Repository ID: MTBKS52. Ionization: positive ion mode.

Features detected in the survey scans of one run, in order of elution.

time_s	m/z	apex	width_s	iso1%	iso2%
1062	510.506	2.2e1	7	-	-
1062	657.621	1.8e1	4	-	-
1062	1246.774	4.7e1	9	-	-
1062	703.871	3.6e1	8	-	-
1062	1084.772	2.1e1	5	-	-
1062	804.841	1.8e1	4	-	-
1063	574.527	3.7e1	8	-	-
1063	621.624	3.2e1	5	-	-
1063	581.575	3.2e1	4	-	-
1063	642.605	2.9e1	10	-	-
1063	691.688	2.3e1	4	-	-
1063	671.626	2.0e1	4	-	-
1063	589.538	1.9e1	5	-	-
1063	644.613	4.7e1	10	-	-
1063	658.623	3.5e1	5	-	-
1063	1076.794	2.2e1	6	-	-
1063	675.648	2.1e1	5	-	-
1064	536.514	4.1e1	7	-	-
1064	524.519	3.9e1	9	-	-
1064	672.640	3.7e1	5	-	-
1064	548.520	3.6e1	4	-	-
1064	625.647	2.5e1	7	-	-
1064	215.127	2.3e1	5	-	-
1064	684.640	2.2e1	4	-	-
1064	808.815	2.0e1	7	-	-
1064	542.572	1.6e1	5	-	-
1064	511.513	1.3e1	5	-	-
1064	1149.811	3.9e1	9	-	-
1064	623.621	3.7e1	7	-	-
1064	619.604	3.4e1	6	-	-
1064	698.673	2.7e1	6	-	-
1064	534.499	2.7e1	11	-	-
1064	700.684	2.6e1	8	-	-
1064	679.689	2.4e1	6	-	-
1064	694.725	2.4e1	7	-	-
1064	294.939	2.0e1	5	-	-
1064	780.883	1.9e1	5	-	-
1064	818.787	1.9e1	5	-	-
1064	1044.813	1.8e1	4	-	-
1065	540.551	4.6e1	8	-	-
1065	822.513	4.2e1	5	-	-
1065	616.578	3.9e1	9	-	-
1065	630.595	3.9e1	6	-	-
1065	839.835	2.7e1	6	-	-
1065	680.706	2.6e1	9	-	-
1065	565.562	2.6e1	8	-	-
1065	498.503	2.2e1	8	-	-
1065	494.469	1.7e1	4	-	-
1065	910.793	1.5e1	5	-	-
1065	530.846	3.5e1	11	-	-
1065	567.577	3.4e1	5	-	-
1065	593.585	3.2e1	3	-	-
1065	560.509	2.7e1	4	-	-
1065	506.472	2.1e1	5	-	-
1065	922.532	1.9e1	4	-	-
1065	462.850	1.8e1	5	-	-
1065	598.826	1.5e1	4	-	-
1065	705.844	1.2e1	3	-	-
1066	129.990	4.2e1	7	-	-
1066	690.691	4.1e1	4	-	-
1066	938.779	4.0e1	6	-	-
1066	633.619	2.9e1	5	-	-
1066	1008.792	1.5e1	4	-	-
1066	822.988	1.4e1	4	-	-
1067	674.660	4.9e1	3	-	-
1067	664.679	4.9e1	4	-	-
1067	229.141	3.1e1	9	-	-
1067	579.571	3.0e1	2	-	-
1067	496.488	2.5e1	6	-	-
1067	537.515	2.3e1	6	-	-
1067	705.705	2.2e1	7	-	-
1067	610.630	4.7e1	4	-	-
1067	546.502	2.8e1	3	-	-
1067	560.525	2.5e1	5	-	-
1067	536.886	1.2e1	4	-	-
1068	441.305	4.1e1	4	-	-
1068	588.548	3.7e1	4	-	-
1068	609.619	3.6e1	4	-	-
1068	551.538	3.5e1	4	-	-
1068	563.541	3.1e1	10	-	-
1069	190.980	4.7e1	4	-	-
1069	137.966	4.6e1	3	-	-
1070	183.967	3.9e1	5	-	-
1070	298.879	3.2e1	3	-	-
1070	102.507	2.9e1	4	-	-
1070	285.910	3.0e1	3	-	-
1071	112.963	3.8e1	6	-	-
1071	126.966	3.7e1	5	-	-
1071	108.964	1.9e1	3	-	-
1071	427.767	1.5e1	4	-	-
1072	139.470	1.9e1	5	-	-
1072	253.911	4.9e1	6	-	-
1072	458.739	4.4e1	5	-	-
1072	125.966	3.1e1	8	-	-
1072	155.982	2.1e1	3	-	-
1072	139.467	1.4e1	5	-	-
1072	456.752	1.3e1	4	-	-
1073	396.744	4.7e1	4	-	-
1073	245.870	4.3e1	3	-	-
1073	413.743	3.6e1	3	-	-
